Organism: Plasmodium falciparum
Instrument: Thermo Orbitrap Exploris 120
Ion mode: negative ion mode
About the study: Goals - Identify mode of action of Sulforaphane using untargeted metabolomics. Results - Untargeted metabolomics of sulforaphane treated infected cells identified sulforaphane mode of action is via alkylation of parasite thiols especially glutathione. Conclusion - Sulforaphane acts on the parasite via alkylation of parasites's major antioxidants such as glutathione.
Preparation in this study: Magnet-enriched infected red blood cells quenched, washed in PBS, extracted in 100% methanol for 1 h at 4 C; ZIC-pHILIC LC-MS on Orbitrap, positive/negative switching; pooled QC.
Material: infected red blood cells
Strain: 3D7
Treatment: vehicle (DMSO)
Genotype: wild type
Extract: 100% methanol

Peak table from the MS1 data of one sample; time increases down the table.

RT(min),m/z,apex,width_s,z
2.32,85.837,2.7e5,11,-
2.32,783.521,2.3e5,12,-
2.32,747.563,1.9e5,6,-
2.32,293.196,1.6e5,22,-
2.32,847.444,1.5e5,12,-
2.32,771.566,1.5e5,14,-
2.32,85.613,1.5e5,11,-
2.32,88.616,1.4e5,8,-
2.32,88.503,1.2e5,11,-
2.32,307.166,1.1e5,6,-
2.32,459.289,9.2e4,7,-
2.32,82.611,9.2e4,10,-
2.32,907.534,7.3e4,7,-
2.33,460.297,1.4e5,10,2
2.33,755.487,1.0e5,8,-
2.33,85.277,9.7e4,10,-
2.33,666.060,8.2e4,10,-
2.33,622.488,8.0e4,6,-
2.33,91.040,6.7e4,10,-
2.35,83.170,6.6e5,11,-
2.35,85.725,6.3e5,6,-
2.35,86.061,4.9e5,10,-
2.35,82.834,4.8e5,12,-
2.35,819.519,4.3e5,11,-
2.35,85.501,3.5e5,11,-
2.35,88.392,3.3e5,11,-
2.35,909.550,3.1e5,12,1
2.35,831.503,2.4e5,14,-
2.35,82.946,2.2e5,10,-
2.35,455.280,1.8e5,14,1
2.35,781.504,1.7e5,10,-
2.35,792.492,1.6e5,13,-
2.35,481.332,1.5e5,15,-
2.35,731.488,1.4e5,10,1
2.35,873.459,1.3e5,12,-
2.35,427.285,1.3e5,19,-
2.35,778.515,1.3e5,8,-
2.35,83.281,1.2e5,11,-
2.35,199.090,1.1e5,12,-
2.35,727.529,1.1e5,17,-
2.35,479.320,8.0e4,10,-
2.35,295.182,7.7e4,11,-
2.35,461.249,7.2e4,6,-
2.35,88.168,6.9e4,8,-
2.36,514.334,7.2e5,13,-
2.36,806.498,6.6e5,13,1
2.36,489.278,6.2e5,12,1
2.36,473.283,5.8e5,13,1
2.36,392.761,3.3e5,19,-
2.36,86.173,3.3e5,13,-
2.36,403.753,2.7e5,9,2
2.36,855.503,2.5e5,11,1
2.36,917.641,2.5e5,14,1
2.36,416.761,2.5e5,16,-
2.36,702.516,2.3e5,17,-
2.36,279.180,2.3e5,21,-
2.36,756.483,2.0e5,14,1
2.36,417.769,1.8e5,13,2
2.36,319.231,1.8e5,25,-
2.36,92.838,1.5e5,16,-
2.36,493.336,1.2e5,11,-
2.36,817.503,1.2e5,12,-
2.36,389.270,1.1e5,23,-
2.36,596.472,1.0e5,16,-
2.36,495.323,9.8e4,23,-
2.36,847.535,9.6e4,16,-
2.36,86.172,8.5e4,12,-
2.36,765.472,8.2e4,9,-
2.36,474.759,8.0e4,7,-
2.36,866.576,7.9e4,5,-
2.36,854.498,7.6e4,14,-
2.36,382.206,7.4e4,13,-
2.36,277.179,7.1e4,14,-
2.36,555.442,6.3e4,8,-
2.38,404.761,6.9e5,17,2
2.38,857.519,6.9e5,15,1
2.38,90.060,5.5e5,17,-
2.38,780.483,3.5e5,11,1
2.38,721.482,2.2e5,19,-
2.38,379.753,2.2e5,12,2
2.38,849.550,1.8e5,39,-
2.38,421.227,1.7e5,16,-
2.38,89.836,1.4e5,11,-
2.38,367.224,1.3e5,20,-
2.38,725.513,1.2e5,12,-
2.38,86.285,1.2e5,25,-
2.38,92.950,1.1e5,7,-
2.38,125.899,1.0e5,16,-
2.38,84.502,9.7e4,21,-
2.38,848.447,8.7e4,14,-
2.38,253.145,7.9e4,12,-
2.38,653.302,6.7e4,6,-
2.39,832.514,4.2e5,14,-
2.39,339.200,4.0e5,24,-
2.39,655.422,3.3e5,12,1
2.39,87.393,2.8e5,16,-
2.39,90.171,2.5e5,14,-
2.39,92.726,1.6e5,12,-
2.39,830.498,1.6e5,14,-
2.39,801.556,1.3e5,13,-
2.39,87.505,1.0e5,16,-
2.39,95.729,8.9e4,19,-
2.39,87.169,8.7e4,9,-
2.39,327.181,8.7e4,29,-
2.39,791.557,8.2e4,7,-
2.39,871.535,7.9e4,9,-
2.39,669.451,7.5e4,7,-
2.39,367.358,7.3e4,16,-
2.39,1035.761,6.6e4,7,-
2.41,393.262,1.9e5,17,-
2.41,395.244,1.7e5,12,-
2.41,881.520,1.7e5,14,1
2.41,391.753,1.6e5,13,-
2.41,445.296,7.6e4,13,-
2.41,681.526,7.4e4,9,-
2.42,699.498,5.9e5,35,1
2.42,697.291,3.4e5,11,1
2.42,393.769,3.1e5,17,-
2.42,417.263,1.2e5,22,-
2.42,719.467,9.3e4,13,-
2.42,383.353,7.4e4,6,-
2.44,671.466,5.1e5,21,1
2.44,695.466,3.3e5,16,1
2.44,87.617,1.9e5,31,-
2.44,95.953,1.1e5,22,-
2.44,418.776,8.8e4,13,-
2.45,723.498,4.0e5,23,1
2.45,850.555,1.2e5,26,-
2.45,722.485,1.1e5,12,-
2.45,87.728,8.1e4,23,-
2.45,693.451,7.6e4,9,-
2.45,337.311,6.6e4,6,-
2.47,697.482,3.0e5,25,1
2.47,534.489,1.8e5,26,-
2.47,283.256,1.6e5,11,-
2.47,457.296,1.3e5,25,-
2.47,1013.776,1.1e5,25,-
2.47,353.200,1.0e5,19,-
2.48,325.184,5.9e5,30,1
2.48,311.169,5.9e5,28,-
2.48,777.523,2.6e5,14,1
2.48,717.486,2.4e5,18,1
2.48,309.175,1.4e5,13,-
2.48,405.767,9.0e4,17,-
2.50,763.511,4.8e5,42,-
2.50,1007.732,1.2e5,47,-
2.50,403.249,9.5e4,21,-
2.50,1033.748,9.3e4,25,-
2.50,220.147,8.1e4,16,-
2.51,165.041,3.4e5,214,-
2.51,394.270,1.7e5,25,-
2.51,313.079,1.6e5,32,-
2.51,984.735,1.1e5,16,-
2.51,327.291,9.5e4,17,-
2.51,754.313,8.6e4,20,-
2.53,840.540,6.0e5,39,-
2.53,865.572,4.2e5,41,-
2.53,85.949,3.9e5,17,-
2.53,317.139,3.3e5,26,-
2.53,297.153,2.3e5,26,-
2.53,86.173,2.2e5,17,-
2.53,1010.752,1.5e5,22,-
2.53,840.568,1.5e5,27,-
2.53,675.488,1.3e5,11,-
2.53,749.490,8.8e4,22,-
2.54,265.148,3.8e5,28,-
2.54,418.270,1.0e5,8,-
2.54,153.992,9.2e4,9,-
2.54,749.588,6.9e4,18,-
2.56,657.510,8.1e4,9,-
2.57,841.544,3.2e5,37,-
2.57,508.474,1.8e5,41,1
2.57,199.090,9.5e4,10,-
2.57,645.450,9.5e4,22,-
2.57,803.563,7.4e4,6,-
2.59,249.150,6.7e5,26,1
2.59,71.014,1.1e5,15,-
2.59,171.066,8.6e4,7,-
2.59,641.573,7.8e4,22,-
2.59,802.581,6.9e4,7,-
2.59,854.556,6.5e4,7,-
2.60,277.145,1.7e5,32,-
2.60,651.521,1.1e5,9,-
2.60,538.511,9.3e4,15,-
2.60,391.753,8.5e4,9,-
2.60,620.600,7.2e4,8,-
2.60,710.477,7.2e4,13,-
2.62,255.241,1.2e5,19,-
2.62,648.622,1.0e5,10,-
2.62,479.374,9.6e4,25,-
2.62,681.528,7.2e4,8,-
2.63,241.217,6.3e5,34,-
2.63,309.222,1.3e5,25,-
2.63,562.521,1.2e5,45,-
2.65,661.506,6.8e5,39,-
2.65,283.207,6.5e5,27,-
2.65,509.288,4.4e5,27,-
2.65,564.536,3.6e5,51,-
2.65,660.493,2.0e5,24,-
2.65,90.952,1.7e5,45,-
2.65,638.545,1.6e5,41,-
2.65,254.221,1.5e5,34,-
2.65,311.238,1.2e5,25,-
2.65,609.474,9.6e4,35,-
2.65,629.479,7.8e4,8,-
2.66,538.522,3.2e5,54,-
2.66,791.540,2.4e5,18,-
2.66,327.233,1.9e5,27,-
2.66,312.291,1.8e5,25,-
2.66,655.495,1.5e5,21,-
2.66,683.490,1.5e5,37,-
2.66,295.264,1.5e5,41,-
2.66,895.591,1.1e5,44,-
2.66,84.948,1.1e5,46,-
2.68,484.276,2.2e5,23,-
2.68,306.252,1.7e5,40,-
2.68,636.493,1.6e5,33,-
2.68,647.466,1.3e5,70,-
2.68,235.170,7.4e4,5,-
2.70,267.233,3.1e5,32,-
2.70,240.132,2.2e5,8,-
2.70,396.218,2.1e5,32,-
2.70,802.560,1.5e5,41,1
2.70,688.524,1.5e5,35,-
2.70,312.172,1.4e5,30,-
2.70,92.022,7.5e4,15,-
2.70,753.528,7.3e4,7,-
2.71,685.505,4.4e5,29,1
2.71,659.490,3.8e5,30,-
2.71,284.210,1.6e5,34,-
2.71,522.489,1.3e5,34,-
2.71,657.474,1.2e5,35,-
2.71,281.257,1.1e5,20,-
2.71,130.087,7.8e4,12,-
2.71,653.479,7.4e4,12,-
2.73,816.540,6.8e5,40,1
2.73,688.493,4.4e5,52,-
2.73,635.490,3.7e5,39,-
2.73,195.139,3.1e5,22,-
2.73,894.587,2.3e5,34,-
2.73,257.240,2.2e5,36,-
2.73,255.242,1.5e5,17,-
2.73,309.280,1.5e5,35,-
2.73,639.511,1.3e5,45,-
2.73,283.275,1.1e5,6,-
2.73,153.992,1.1e5,10,-
2.73,633.474,1.0e5,25,-
2.73,649.506,9.4e4,7,-
2.73,207.139,8.0e4,9,-
2.74,662.509,3.4e5,38,-
2.74,250.145,2.6e5,42,-
2.74,286.226,1.7e5,27,-
2.74,565.540,1.6e5,44,-
2.74,711.521,1.6e5,39,-
2.74,281.259,1.4e5,21,-
2.74,609.510,1.3e5,34,-
2.74,633.510,1.2e5,23,-
2.74,298.247,1.1e5,41,-
2.74,659.526,1.0e5,23,-
2.74,327.291,1.0e5,5,-
2.74,681.510,9.0e4,19,-
2.74,818.595,8.6e4,5,-
2.74,93.021,8.5e4,37,-
2.74,747.563,8.3e4,15,-
2.76,220.147,1.9e5,25,-
2.76,299.259,1.8e5,32,-
2.76,897.606,1.5e5,35,-
2.76,619.587,1.3e5,125,-
2.76,712.524,1.3e5,23,-
2.76,331.264,9.4e4,29,-
2.76,579.511,8.0e4,17,-
2.76,778.523,7.3e4,6,-
2.76,339.327,6.8e4,16,-
2.76,240.059,6.7e4,9,-
2.77,664.524,6.4e5,46,-
2.77,866.555,4.2e5,28,1
2.77,312.299,1.8e5,32,-
2.77,278.221,1.7e5,28,-
2.77,686.477,1.0e5,41,-
2.79,271.228,1.8e5,35,-
2.79,242.221,1.1e5,39,-
2.79,726.509,9.8e4,38,-
2.79,255.226,9.3e4,20,-
2.79,819.520,7.3e4,6,-
2.80,213.186,2.5e5,27,-
2.80,635.526,2.0e5,29,-
2.80,209.155,1.4e5,28,-
2.80,804.540,1.4e5,38,-
2.80,681.530,7.1e4,8,-
2.82,638.509,6.5e5,50,-
2.82,806.556,6.5e5,51,1
2.82,185.155,3.9e5,22,-
2.82,336.327,2.5e5,55,-
2.82,735.530,2.1e5,34,-
2.82,539.524,2.0e5,47,-
2.82,612.529,1.9e5,27,-
2.82,781.543,1.8e5,10,-
2.82,297.280,1.6e5,39,-
2.82,510.292,1.6e5,24,-
2.82,805.580,1.6e5,36,-
2.82,307.264,1.2e5,39,-
2.82,82.057,1.1e5,51,-
2.82,856.571,8.4e4,7,-
2.82,316.200,7.8e4,17,-
2.82,836.592,7.4e4,11,-
2.83,283.256,3.2e5,5,-
2.83,295.183,2.9e5,23,-
2.83,896.603,2.5e5,45,-
2.83,832.572,2.3e5,31,1
2.83,267.160,2.1e5,19,-
2.83,689.496,1.9e5,53,-
2.83,779.580,1.2e5,17,-
2.83,215.165,9.0e4,24,-
2.83,144.965,9.0e4,6,-
2.83,830.555,7.7e4,7,-
2.83,223.170,7.4e4,15,-
2.85,183.139,9.7e4,28,-
2.85,85.029,9.1e4,12,-
2.85,207.103,9.0e4,17,-
2.85,374.245,6.5e4,8,-
2.86,871.591,3.6e5,45,1
2.86,687.521,2.3e5,44,-
2.86,94.066,9.6e4,43,-
2.86,207.139,7.7e4,5,-
2.88,780.540,2.6e5,46,-
2.88,300.205,2.5e5,26,-
2.88,225.186,1.2e5,24,-
2.89,304.236,3.5e5,46,-
2.89,187.134,1.0e5,21,-
2.89,1033.749,8.0e4,7,-
2.91,599.320,5.5e5,34,1
2.91,522.284,3.1e5,23,1
2.91,313.181,1.7e5,23,-
2.91,98.025,1.0e5,41,-
2.91,199.145,9.9e4,32,-
2.91,675.488,9.8e4,18,-
2.92,796.562,4.1e5,75,-
2.92,196.984,1.8e5,61,-
2.92,311.223,9.9e4,22,-
2.94,728.524,1.9e5,51,-
2.95,834.587,5.3e5,153,1
2.95,645.602,3.4e5,128,-
2.95,315.197,3.0e5,24,-
2.95,702.508,2.9e5,57,-
2.95,388.155,2.7e5,40,1
2.95,255.242,1.3e5,12,-
2.95,195.066,1.2e5,28,-
2.95,419.257,6.7e4,6,-
2.95,82.281,6.6e4,24,-
2.97,91.176,7.1e5,83,-
2.97,597.305,2.5e5,25,-
2.97,253.145,1.5e5,29,-
2.97,88.285,1.4e5,87,-
2.97,313.239,1.1e5,16,-
2.97,701.533,1.1e5,39,-
2.97,93.021,8.5e4,6,-
2.97,778.559,7.8e4,14,-
2.97,803.564,6.8e4,6,-
2.98,566.552,4.7e5,101,-
2.98,611.526,3.8e5,45,-
2.98,801.577,3.4e5,37,1
2.98,752.554,1.7e5,51,-
2.98,524.300,1.7e5,30,-
2.98,797.565,9.4e4,27,-
3.00,205.160,5.8e5,41,-
3.00,790.538,3.3e5,39,-
3.00,752.524,1.4e5,47,-
3.00,201.150,1.2e5,18,-
3.00,169.123,9.0e4,21,-
3.00,85.172,7.1e4,33,-
3.01,91.287,3.2e5,76,-
3.01,317.212,2.3e5,25,-
3.01,571.289,1.4e5,24,-
3.01,736.531,1.2e5,45,-
3.01,616.471,1.1e5,46,-
3.01,824.590,8.7e4,45,-
3.01,681.531,6.3e4,11,-
3.03,722.514,5.0e5,51,1
3.03,637.541,3.8e5,44,-
3.03,283.256,2.9e5,22,-
3.03,804.576,2.8e5,51,-
3.03,703.513,1.4e5,44,-
3.03,79.391,1.2e5,54,-
3.03,211.134,1.1e5,28,-
3.03,233.155,1.0e5,27,-
3.03,213.150,9.5e4,13,-
3.03,337.239,9.1e4,7,-
3.03,405.263,9.0e4,13,-
3.03,82.505,8.6e4,35,-
3.03,84.841,6.3e4,23,-
3.04,618.583,2.6e5,47,-
3.04,765.568,2.3e5,45,-
3.04,730.541,2.0e5,45,-
3.04,567.555,1.9e5,39,-
3.04,639.558,1.5e5,45,-
3.04,611.490,1.3e5,29,-
3.04,205.123,1.1e5,17,-
3.04,309.280,9.8e4,17,-
3.04,367.064,7.0e4,5,-
3.04,848.657,6.8e4,20,-
